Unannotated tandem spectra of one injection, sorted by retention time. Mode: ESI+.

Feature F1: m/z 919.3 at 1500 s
	226.7 100
	91.5 75
	431.7 46
	158.9 40
	363.1 33
	294.8 14
	500.6 13
	149.1 11
	501.7 11
	159.9 10
	639.2 10
	292.7 9
	327.0 9
	161.0 9
	364.1 9
	882.3 8
	230.9 8
	640.2 7
	711.4 7
	245.8 7
	438.2 7
	145.2 7
	59.8 6
	92.4 6
	186.9 6
	385.5 6
	113.4 5
	162.0 5
	196.9 5
	919.1 5
	93.4 5
	567.7 5
	298.0 5
	373.5 5
	393.6 5
	432.7 5

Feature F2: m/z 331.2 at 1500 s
	331.2 100
	129.1 11
	185.0 8
	159.1 7
	142.2 7
	105.4 7
	91.5 6
	193.9 6
	100.5 6
	91.5 6
	301.0 6
	139.2 6
	272.9 5
	172.0 5
	144.1 5
	316.1 5
	331.2 5
	242.8 4
	258.9 4
	193.9 3
	330.9 3

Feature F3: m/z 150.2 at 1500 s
	150.2 100
	135.2 32
	109.2 11
	105.4 8
	80.6 7
	106.4 7
	132.2 7
	134.2 6
	150.1 6
	107.4 5
	122.3 5
	77.6 4
	121.3 4
	65.6 3
	136.2 3
	120.3 2

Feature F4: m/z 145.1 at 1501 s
	63.7 100
	132.1 79
	122.2 22
	104.3 8
	133.1 2
	86.6 1

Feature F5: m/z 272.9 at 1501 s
	272.9 100
	67.7 13
	143.2 10
	273.0 9
	81.6 9
	160.1 9
	145.0 8
	272.9 8
	130.2 8
	91.5 8
	150.0 7
	241.9 7
	257.9 7
	220.8 6
	180.0 6
	175.0 6
	122.2 5
	91.5 5
	148.1 5

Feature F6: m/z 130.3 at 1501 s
	88.6 100
	59.8 32
	130.3 30
	60.8 27
	46.9 19
	83.6 12
	69.7 8
	74.7 8
	63.7 5
	89.6 5

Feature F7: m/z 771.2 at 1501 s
	101.5 100
	59.8 19
	102.5 10
	102.5 3
	60.8 2
	103.5 1
	60.8 1
	91.5 1

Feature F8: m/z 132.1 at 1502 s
	63.7 100
	65.6 45
	59.8 12
	55.8 4
	72.7 4
	46.9 4
	54.8 3
	91.5 3
	57.8 3
	86.6 3
	84.6 2
	60.8 2
	69.7 2
	45.9 2
	70.7 2
	55.8 2
	63.7 2
	106.4 2

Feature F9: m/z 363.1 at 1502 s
	91.5 100
	159.0 31
	226.7 14
	99.5 2
	171.0 1
	131.2 1
	306.1 1
	363.4 1
	156.1 1
	361.4 1

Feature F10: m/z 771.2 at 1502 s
	101.5 100
	59.8 29
	102.5 11
	102.5 4
	60.8 3

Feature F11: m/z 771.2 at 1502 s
	101.5 100
	59.8 18
	102.5 13
	102.5 4
	60.8 3

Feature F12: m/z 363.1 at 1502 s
	91.5 100
	158.9 41
	226.7 17
	361.4 2
	294.9 1
	317.1 1
	198.8 1
	92.4 1
	181.0 1
	294.8 1
	89.6 1
	158.0 1

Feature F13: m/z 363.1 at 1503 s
	91.5 100
	158.9 36
	226.7 14
	363.3 1
	92.4 1

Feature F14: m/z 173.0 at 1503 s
	173.0 100
	77.6 15
	144.1 12
	91.5 11
	117.3 10
	109.4 4
	102.5 4
	95.5 4
	130.2 4
	75.6 3
	159.1 3
	145.1 3
	146.1 3
	171.0 3
	90.5 3
	81.6 3
	120.3 3
	132.2 3
	129.2 2
	154.1 2
	143.2 2
	130.2 2
	157.1 2
	115.3 2
	118.3 2
	158.1 2
	92.0 1

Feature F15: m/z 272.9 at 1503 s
	272.9 100
	272.9 11
	185.9 8
	146.1 8
	118.2 7
	131.2 7
	130.2 6
	131.2 6
	147.1 5
	172.0 3

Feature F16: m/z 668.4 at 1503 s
	668.5 100
	327.0 57
	553.9 45
	250.8 38
	57.8 35
	611.1 33
	496.9 16
	668.5 14
	147.2 13
	668.7 13
	666.6 12
	554.9 11
	668.7 10
	497.9 10
	91.5 10
	612.1 10
	95.5 9
	135.3 9
	86.5 8
	217.0 8
	285.0 8
	668.6 8
	105.4 7
	161.1 7
	144.2 7
	192.0 7
	352.4 7
	476.4 7
	488.5 7
	147.2 7
	91.5 6
	134.2 6
	174.0 6
	174.9 6
	197.8 6
	280.8 6

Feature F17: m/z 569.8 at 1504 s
	226.7 100
	91.5 37
	158.9 22
	569.4 6
	174.0 3
	224.7 2
	162.0 2
	175.0 2
	278.4 2
	89.6 2
	131.2 2
	306.1 2
	208.9 2
	549.9 2
	437.3 1
	172.0 1
	296.0 1
	384.6 1
	481.8 1
	133.1 1
	160.0 1
	168.9 1
	284.0 1
	188.0 1
	363.1 1
	228.7 1
	271.8 1
	411.9 1
	294.8 1
	320.1 1
	569.4 1
	470.6 1

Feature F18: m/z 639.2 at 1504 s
	226.7 100
	91.5 44
	159.0 21
	638.9 5
	224.7 5
	363.1 4
	197.9 3
	638.8 3
	346.3 3
	213.9 3
	158.1 3
	216.9 3
	272.0 3
	294.8 2
	242.9 2
	174.0 2
	639.1 2
	145.2 2
	57.8 2
	198.9 2
	224.9 2
	229.9 2
	534.6 2
	188.0 2
	81.5 2
	310.0 2
	332.2 2
	105.4 2
	202.0 2
	295.0 2
	431.7 2
	284.0 2
	92.5 2
	368.4 2
	203.9 2
	159.9 1

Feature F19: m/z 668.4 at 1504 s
	668.5 100
	57.8 61
	174.0 40
	553.9 37
	612.1 36
	666.6 32
	554.9 32
	226.7 29
	496.9 28
	611.1 28
	668.7 24
	327.0 23
	666.5 18
	147.2 16
	250.8 15
	162.0 15
	130.2 14
	101.5 14
	666.5 14
	85.6 13
	91.5 12
	668.4 12
	264.7 12
	88.6 11
	440.1 11
	383.5 11
	120.2 11
	644.8 11
	219.8 11
	144.2 10
	287.0 10
	186.0 10
	274.9 10
	285.9 10
	312.1 10
	212.9 9

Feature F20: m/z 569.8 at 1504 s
	226.7 100
	91.5 34
	159.0 31
	363.1 6
	569.4 3
	281.9 3
	59.8 2
	175.0 2
	116.4 2
	225.7 2
	227.7 2
	157.1 2
	102.5 2
	59.8 2
	206.9 2
	272.8 2
	471.6 2
	538.7 2
	370.6 2
	137.2 1
	255.9 1
	294.8 1
	144.2 1
	290.0 1
	337.3 1
	283.0 1
	467.7 1
	320.0 1
	468.7 1
	434.1 1
	56.8 1

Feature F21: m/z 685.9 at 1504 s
	611.1 100
	327.0 83
	668.4 75
	553.9 57
	57.8 53
	669.5 48
	612.1 44
	250.8 37
	383.5 28
	147.2 27
	496.9 18
	174.9 18
	686.0 17
	554.9 14
	685.9 10
	132.2 10
	328.0 10
	670.5 8
	158.1 8
	228.8 8
	440.1 8
	91.5 7
	139.3 7
	251.8 7
	134.2 6
	613.2 6
	368.5 6
	683.9 6
	686.1 6
	58.8 5
	91.5 5
	226.7 5
	556.0 5
	115.3 5
	175.9 5
	554.9 5

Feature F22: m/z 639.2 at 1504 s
	226.7 100
	91.5 55
	159.0 15
	638.9 15
	294.8 5
	638.8 5
	133.2 3
	97.5 3
	71.7 3
	59.8 2
	292.7 2
	157.0 2
	184.9 2
	237.9 2
	318.6 2
	158.2 2
	161.0 2
	227.7 2
	118.3 2
	162.0 2
	227.9 2
	509.3 2
	321.2 2
	468.6 2
	639.5 2
	228.7 2
	253.9 2
	302.0 2
	525.6 2
	296.0 1
	294.8 1
	580.6 1
	590.8 1
	636.9 1
	180.9 1
	292.8 1

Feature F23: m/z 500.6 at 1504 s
	226.7 100
	158.9 91
	91.5 78
	45.9 3
	499.1 3
	294.8 3
	294.8 3
	460.5 3
	149.2 3
	433.1 3
	202.9 2
	209.9 2
	250.9 2
	499.0 2
	172.9 2
	282.0 2
	295.0 2
	434.2 2
	443.3 2
	92.5 2
	159.9 2
	176.0 2
	273.9 2
	279.0 2
	91.5 2
	228.2 2
	330.2 2
	339.2 2
	101.5 2
	225.7 2
	226.8 1
	124.3 1
	228.7 1
	229.9 1
	260.9 1
	227.7 1

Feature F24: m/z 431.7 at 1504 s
	91.5 100
	158.9 79
	226.7 57
	101.5 9
	430.1 5
	227.7 3
	432.1 2
	92.5 2
	160.9 2
	159.9 1
	430.1 1
	59.8 1
	84.6 1
	159.0 1
	193.9 1
	99.5 1
	102.5 1
	157.0 1
	296.9 1
	69.7 1
	301.0 1

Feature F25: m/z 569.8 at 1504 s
	226.7 100
	91.5 33
	158.9 20
	569.5 4
	327.2 2
	363.1 2
	394.7 2
	390.7 2
	228.7 2
	312.1 2
	159.9 2
	249.9 2
	259.4 2
	227.7 2
	159.9 2
	224.7 2
	356.1 2
	101.8 2
	529.6 1
	69.7 1
	160.1 1
	292.7 1
	132.2 1
	156.1 1
	273.0 1
	290.0 1
	214.9 1
	230.9 1
	305.0 1
	157.0 1
	294.8 1
	149.2 1
	447.8 1
	63.7 1
	247.9 1
	466.6 1

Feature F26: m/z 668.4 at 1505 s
	668.5 100
	57.8 52
	553.9 39
	250.8 38
	611.1 33
	327.0 30
	666.6 27
	496.9 19
	554.9 19
	147.2 15
	226.7 14
	284.0 13
	666.5 12
	91.5 12
	100.5 11
	101.5 11
	158.1 11
	154.1 11
	440.1 10
	668.6 10
	497.9 10
	198.8 10
	612.1 10
	171.0 9
	254.9 9
	59.8 9
	556.0 9
	325.2 9
	252.7 8
	393.5 8
	160.1 8
	174.0 8
	126.3 8
	129.1 8
	147.1 8
	186.0 8

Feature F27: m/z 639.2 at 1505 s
	226.7 100
	91.5 71
	159.0 21
	638.9 9
	363.1 7
	294.8 6
	161.0 4
	146.2 4
	95.5 4
	229.7 3
	91.5 3
	298.1 3
	636.9 3
	638.8 3
	101.5 3
	105.4 3
	195.9 3
	200.0 3
	247.9 3
	508.3 3
	149.2 3
	249.9 3
	227.7 2
	71.7 2
	234.9 2
	415.9 2
	494.1 2
	553.1 2
	244.9 2
	324.2 2
	325.0 2
	408.9 2
	162.0 2
	307.0 2
	158.7 2
	162.1 2

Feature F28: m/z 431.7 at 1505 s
	91.5 100
	159.0 92
	226.7 70
	430.1 6
	101.5 6
	227.7 5
	228.7 2
	157.0 2
	432.1 2
	113.4 2
	159.9 1
	102.5 1
	59.8 1
	309.1 1
	53.8 1
	160.0 1
	430.0 1
	92.5 1

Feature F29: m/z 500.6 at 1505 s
	91.5 100
	226.7 83
	158.9 70
	162.0 3
	89.6 3
	57.8 3
	460.5 3
	321.1 2
	133.2 2
	246.0 2
	131.2 2
	159.9 2
	398.7 2
	229.9 2
	319.1 2
	273.9 2
	200.9 2
	204.9 2
	227.7 2
	365.4 1
	157.0 1
	363.3 1
	386.6 1
	205.9 1
	460.5 1
	227.6 1
	499.1 1

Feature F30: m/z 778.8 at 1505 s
	91.5 100
	226.7 75
	363.1 22
	108.4 17
	156.9 10
	159.0 10
	776.6 9
	178.9 8
	174.0 8
	778.7 8
	227.7 7
	431.7 6
	158.0 5
	264.7 5
	429.7 4
	778.6 4
	477.7 4
	637.7 4
	102.5 4
	103.5 4
	107.3 4
	417.0 4
	294.8 4
	741.7 4
	370.6 4
	747.5 4
	164.9 4
	492.0 4
	778.6 4
	329.1 3
	101.5 3
	232.8 3
	256.0 3
	293.7 3
	297.8 3
	336.1 3

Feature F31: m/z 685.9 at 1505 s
	611.1 100
	668.4 90
	327.0 56
	57.8 47
	612.1 44
	669.5 37
	250.8 34
	553.9 31
	328.0 26
	686.0 22
	496.9 21
	554.9 20
	383.5 19
	147.2 16
	347.2 13
	165.1 12
	148.2 11
	174.0 9
	384.5 8
	174.9 7
	135.2 6
	158.1 6
	556.0 6
	684.1 6
	231.8 6
	440.1 6
	538.6 5
	639.6 5
	341.0 5
	685.9 5
	148.2 5
	343.3 5
	683.9 5
	684.0 5
	686.1 5
	147.2 5

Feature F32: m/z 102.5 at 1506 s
	102.5 100
	59.8 37
	74.7 36
	58.8 18
	72.7 5
	59.8 2
	58.9 1
	72.7 1

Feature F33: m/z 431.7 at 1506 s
	91.5 100
	158.9 81
	226.7 50
	101.5 15
	430.1 12
	432.1 3
	60.8 3
	227.7 3
	432.1 2
	430.1 2
	297.0 2
	430.0 2
	65.7 2
	60.8 2
	122.3 2
	208.9 2
	191.0 2
	212.9 1
	274.9 1
	157.0 1
	158.8 1
	295.8 1
	297.0 1
	193.9 1
	226.8 1
	262.9 1
	159.0 1
	180.8 1
	432.0 1
	227.8 1
	360.4 1
	399.7 1

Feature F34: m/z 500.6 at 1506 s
	91.5 100
	226.7 95
	158.9 64
	499.1 4
	92.4 3
	159.9 3
	224.7 3
	298.0 3
	227.7 3
	174.0 2
	202.0 2
	223.9 2
	377.6 2
	186.0 2
	499.0 2
	344.3 2
	101.5 2
	342.3 2
	154.1 2
	93.5 2
	500.2 2
	401.8 2
	146.2 2
	293.7 2
	148.2 1
	176.9 1
	420.9 1
	465.6 1
	218.0 1
	390.6 1
	458.5 1
	85.6 1
	168.0 1
	187.0 1
	91.4 1
	159.1 1

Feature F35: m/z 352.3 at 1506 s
	81.6 100
	193.9 58
	165.1 20
	150.1 17
	123.3 10
	209.9 7
	94.5 7
	166.1 7
	151.1 5
	292.9 5
	91.5 4
	82.6 4
	109.4 4
	122.3 4
	81.5 3
	136.2 3
	210.9 3
	232.8 3
	162.1 3
	191.9 3
	69.7 3
	95.5 3
	158.9 3
	148.1 3
	313.0 3
	180.0 3
	179.0 2
	222.9 2
	305.0 2
	352.5 2
	123.3 2
	164.1 2
	174.0 2
	108.4 2
	210.9 2
	216.7 2

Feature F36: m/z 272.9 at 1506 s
	272.9 100
	107.4 13
	272.9 11
	167.1 10
	120.3 9
	131.2 9
	173.0 8
	145.1 8
	130.2 7
	186.0 5
	206.0 4

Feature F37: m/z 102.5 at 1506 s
	102.5 100
	59.8 22
	74.7 14
	58.8 14
	72.7 3
	60.8 3
	60.8 1

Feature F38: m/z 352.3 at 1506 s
	81.6 100
	193.9 60
	81.5 31
	94.5 30
	165.1 26
	91.5 23
	150.1 20
	122.3 17
	183.0 8
	196.9 7
	237.8 6
	293.0 6
	157.1 6
	182.0 6
	158.1 6
	179.0 6
	194.9 6
	209.9 5
	151.1 5
	181.0 5
	216.7 5
	193.9 4
	136.2 4
	137.2 4
	311.0 4
	237.9 4
	216.9 3
	252.9 3
	246.9 3
	108.4 3
	334.1 3
	109.4 3
	149.1 3
	305.2 3
	291.0 2
	306.0 2

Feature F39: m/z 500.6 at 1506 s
	91.5 100
	226.7 99
	159.0 68
	159.9 5
	458.5 4
	73.7 4
	157.0 3
	228.7 3
	430.0 3
	81.6 2
	188.0 2
	261.9 2
	412.0 2
	227.7 2
	493.9 2
	120.3 2
	169.0 2
	372.5 2
	57.8 2
	101.5 2
	390.7 2
	194.9 2
	471.7 2
	158.6 2
	294.8 2
	296.5 2
	311.0 2
	459.5 2
	316.1 2
	227.8 1
	425.0 1
	161.0 1
	214.9 1
	72.3 1
	158.9 1
	237.9 1

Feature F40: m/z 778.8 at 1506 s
	226.7 100
	91.5 63
	158.9 15
	363.1 13
	108.4 11
	227.7 6
	431.7 6
	157.0 5
	294.8 5
	292.7 4
	778.7 4
	134.2 4
	227.7 4
	145.2 3
	222.9 3
	195.9 3
	310.9 3
	228.8 3
	164.9 3
	286.9 3
	687.2 3
	306.1 3
	90.5 3
	101.5 3
	280.8 3
	364.1 3
	173.0 3
	193.9 3
	366.1 3
	296.8 3
	135.2 3
	304.1 2
	693.1 2
	496.0 2
	232.8 2
	179.9 2

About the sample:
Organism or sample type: Pseudomonas aeruginosa
Instrument: timsTOF Pro
This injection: medium: LB medium; extract: methanol; strain: isolate MHH16050; material: bacterial cell pellet; method: reversed-phase C18 LC-MS, ESI positive, timsTOF Pro; time: grown to OD600 about 2
Study: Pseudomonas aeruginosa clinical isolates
